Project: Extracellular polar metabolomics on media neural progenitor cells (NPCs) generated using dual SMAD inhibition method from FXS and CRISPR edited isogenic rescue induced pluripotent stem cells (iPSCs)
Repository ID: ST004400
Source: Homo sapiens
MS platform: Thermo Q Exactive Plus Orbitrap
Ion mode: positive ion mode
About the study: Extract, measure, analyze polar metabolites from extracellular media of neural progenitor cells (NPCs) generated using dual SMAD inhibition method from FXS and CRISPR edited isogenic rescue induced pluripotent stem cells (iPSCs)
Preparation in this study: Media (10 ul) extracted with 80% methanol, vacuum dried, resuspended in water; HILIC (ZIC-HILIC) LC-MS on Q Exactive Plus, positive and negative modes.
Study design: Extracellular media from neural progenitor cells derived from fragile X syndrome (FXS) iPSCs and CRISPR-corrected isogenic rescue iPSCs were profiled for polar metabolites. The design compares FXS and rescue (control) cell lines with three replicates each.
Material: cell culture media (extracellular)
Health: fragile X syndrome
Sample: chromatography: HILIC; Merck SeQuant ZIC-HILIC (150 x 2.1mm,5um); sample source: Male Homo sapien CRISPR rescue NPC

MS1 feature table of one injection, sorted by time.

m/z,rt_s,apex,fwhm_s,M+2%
220.925,764,3.4e4,10,-
96.081,765,4.0e5,282,-
452.880,765,6.2e4,16,-
208.133,765,4.2e4,16,-
152.082,766,4.6e4,10,-
128.954,768,1.2e5,19,-
351.937,768,4.9e4,19,-
257.967,768,4.4e4,13,-
87.056,768,4.3e4,30,-
172.133,768,3.7e4,17,-
180.138,769,5.5e4,17,-
103.087,769,4.6e4,37,-
209.092,769,4.4e4,19,-
272.185,769,4.4e4,19,-
162.102,769,4.3e4,20,-
234.185,769,4.1e4,9,-
83.086,769,4.1e4,20,-
304.186,771,5.2e4,23,-
206.067,771,4.1e4,17,-
150.055,771,3.6e4,19,-
91.055,772,1.2e5,68,-
163.086,772,5.8e4,22,-
185.128,772,4.7e4,6,-
100.051,774,4.9e4,121,-
215.157,775,5.5e4,162,-
276.074,775,4.9e4,32,-
194.092,775,4.8e4,13,-
383.217,775,4.7e4,12,-
164.070,775,4.4e4,19,-
179.154,777,1.8e5,58,-
175.086,777,7.7e4,10,-
95.086,777,5.4e4,19,-
124.112,777,4.7e4,32,-
569.135,777,4.7e4,9,-
119.040,777,4.5e4,13,-
166.134,777,4.0e4,7,-
368.196,778,7.8e4,17,-
127.087,779,4.7e5,6,-
292.197,779,1.9e5,24,-
393.181,779,1.1e5,20,-
